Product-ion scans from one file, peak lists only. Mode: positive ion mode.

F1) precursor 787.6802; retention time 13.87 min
62.9010|418 142.1117|537 162.8729|614 184.0748|801 537.4833|677 545.4489|753 787.6844|10000

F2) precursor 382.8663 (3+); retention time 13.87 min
142.9482|885 164.9303|5894 244.8965|534 262.9069|1755 266.8785|4241 284.8892|10000 346.8444|372 364.8556|498 382.8663|278

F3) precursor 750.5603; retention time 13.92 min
88.1122|10000 118.0882|215 135.9264|204 466.3214|207 476.3506|246 739.3624|261

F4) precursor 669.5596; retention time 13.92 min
55.0544|595 76.0402|760 301.2136|3855 332.9782|907 462.3427|841 669.5557|10000

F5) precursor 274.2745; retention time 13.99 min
253.2883|101 274.2742|10000

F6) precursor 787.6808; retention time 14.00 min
76.0734|1022 184.0737|1985 210.7985|1393 736.1091|1664 787.6782|10000

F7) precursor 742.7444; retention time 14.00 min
59.0495|673 304.8178|748 408.8178|814 426.8294|2676 510.7672|4419 528.7802|10000 546.7888|5630

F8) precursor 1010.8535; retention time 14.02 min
71.2656|233 83.8942|288 170.4554|326 184.0735|10000

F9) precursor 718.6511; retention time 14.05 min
88.0695|6528 90.0655|6904 174.8617|7158 311.3154|8560 333.8468|7280 426.7661|10000 455.4090|7871

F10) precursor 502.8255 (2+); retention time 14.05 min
88.1121|1559 164.9301|2225 262.9084|294 266.8785|2007 284.8890|6094 288.8611|264 306.8712|1119 368.8268|2520 386.8374|10000 404.8480|7480 543.7622|202

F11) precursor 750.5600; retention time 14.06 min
88.1123|10000 293.2680|249 636.0732|210 686.2007|229

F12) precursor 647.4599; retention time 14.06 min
60.9663|188 64.9057|210 98.9717|236 431.3381|254 647.4595|10000

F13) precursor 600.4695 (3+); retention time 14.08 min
133.0864|1913 133.0939|262 164.9294|319 177.1124|980 221.1376|297 266.8762|243 284.8902|918 368.8265|264 386.8376|3164 404.8481|10000 415.2555|3630 457.0756|271 543.6720|246 600.4656|508 726.9340|260 1251.7892|280 1789.0293|339

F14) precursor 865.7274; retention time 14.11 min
86.0946|593 90.0418|652 224.9464|609 352.0010|587 436.5135|685 583.4777|780 865.7288|10000

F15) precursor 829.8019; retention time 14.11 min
59.0495|303 81.0699|265 95.0857|350 190.9942|205 523.4722|4561 524.4902|228 570.5479|10000

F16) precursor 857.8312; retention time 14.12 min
127.8950|7188 351.2720|9082 450.7265|9277 790.4512|10000

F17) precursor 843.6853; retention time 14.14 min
59.5949|5381 99.8858|8091 101.2021|5894 112.4099|7480 117.2971|6128 166.5400|6079 211.3471|7109 346.1390|6499 843.6920|10000

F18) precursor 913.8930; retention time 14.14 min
85.1015|495 102.1279|10000 437.6840|514 894.5895|637

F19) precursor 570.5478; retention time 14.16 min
65.0072|511 69.0703|673 81.0700|681 89.0600|1126 95.0858|972 121.1011|684 133.0863|710 167.9368|523 176.1051|535 200.9596|683 217.8461|742 225.2225|620 261.2472|666 570.5486|10000

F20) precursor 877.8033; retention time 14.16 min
68.9921|730 81.0702|792 112.0911|874 218.1707|876 434.1821|943 437.2426|1020 545.1644|1048 576.5087|4800 577.5104|10000 578.5182|5957 604.5369|1025 605.5387|2031 606.5390|3601 711.0787|1029

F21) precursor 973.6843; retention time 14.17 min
142.9484|10000 508.5500|443 692.6520|486 853.7303|4639

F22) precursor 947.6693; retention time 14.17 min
87.9888|526 88.1123|2815 142.9483|10000 238.0208|594 686.9274|749 766.7983|722 827.7037|2761

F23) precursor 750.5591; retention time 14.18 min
88.1122|10000 657.0214|224

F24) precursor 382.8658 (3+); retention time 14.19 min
91.3671|332 142.9483|767 164.9302|6826 244.8966|652 262.9070|1725 266.8785|4404 284.8890|10000 346.8453|426 364.8560|667 382.8648|295

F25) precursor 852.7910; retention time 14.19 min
74.0965|7974 129.0774|7261 292.1503|8506 324.3611|9434 330.9120|9106 389.7891|8032 427.0792|8281 458.5034|9526 571.4695|9307 578.5114|10000 597.4806|9888 711.2732|8521

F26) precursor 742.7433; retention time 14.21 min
124.0129|746 426.8307|1530 464.0381|822 510.7662|3958 528.7770|10000 546.7906|6572 645.6278|759

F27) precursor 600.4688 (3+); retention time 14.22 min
133.0863|2260 164.9300|307 165.4126|211 177.1122|1566 221.1388|416 230.2903|206 284.8892|640 306.8666|284 386.8386|2866 404.8480|10000 415.2535|3806 500.7866|287 502.8283|338 600.4695|1119 670.4766|315 853.9085|367 966.1049|414

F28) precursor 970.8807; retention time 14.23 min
68.2250|319 70.6292|377 88.1122|10000 91.3751|961 97.7850|423 103.2028|374 122.3653|365 463.6995|542

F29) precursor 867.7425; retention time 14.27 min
86.9966|332 258.9509|337 326.8224|365 407.4431|332 563.4926|344 585.4824|1453 585.5722|362 711.4648|411 867.7420|10000

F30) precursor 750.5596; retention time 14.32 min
88.1122|10000 202.8074|222 215.0127|208 416.0633|242 522.4478|236 679.1713|262

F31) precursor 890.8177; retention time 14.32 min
63.2693|7925 65.5016|8623 82.0742|7524 90.5401|9634 121.3155|9229 196.5707|9111 462.0599|10000

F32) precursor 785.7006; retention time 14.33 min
62.0674|627 66.9350|543 424.3500|836 785.6984|10000

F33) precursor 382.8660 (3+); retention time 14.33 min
142.9485|771 164.9302|6382 244.8968|616 262.9070|1888 266.8784|4226 284.8891|10000 346.8443|435 364.8551|555 382.8662|295

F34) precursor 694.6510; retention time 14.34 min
56.9897|9043 60.0319|7817 73.9084|8784 204.0490|10000

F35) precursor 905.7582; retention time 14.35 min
88.1125|722 91.1097|480 134.9740|595 602.1205|567 905.7534|10000

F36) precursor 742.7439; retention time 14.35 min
59.0495|776 97.9651|644 120.0841|626 265.9663|635 267.9111|652 426.8300|1234 510.7645|4033 528.7798|10000 546.7900|5508 625.4667|750 633.9584|692 735.4940|632

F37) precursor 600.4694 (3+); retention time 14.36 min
133.0862|1981 177.1121|1328 221.1389|368 284.8902|942 285.4687|224 334.1237|234 368.8268|432 386.8381|3206 404.8480|10000 415.2546|4131 502.8188|346 600.4752|989 686.2971|247 880.2786|256 1403.2246|295

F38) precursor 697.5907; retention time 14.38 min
127.0502|732 145.9725|853 193.9183|817 224.8731|782 275.1880|717 329.2456|3176 632.9902|849 655.0114|995 697.5908|10000

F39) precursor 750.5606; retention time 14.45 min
88.1122|10000 102.1286|207 188.8448|235 563.1689|237 577.9504|245 694.5377|243 717.4160|251

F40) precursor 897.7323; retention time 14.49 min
122.0664|6812 160.9478|6987 245.0133|7183 275.1056|6484 897.7415|10000

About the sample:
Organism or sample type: Homo sapiens
Mass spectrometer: Thermo Q Exactive Orbitrap
Sample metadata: material: prostate cancer cells; extract: butanol-methanol 1:1; genotype: THEM6 knockout 1 (CRISPR); strain: 22Rv1; condition: 22rv1_T6_KO1; chromatography: Reversed phase; Acquity CSH C18 (100 x 2.1mm, 1.7um)
Project: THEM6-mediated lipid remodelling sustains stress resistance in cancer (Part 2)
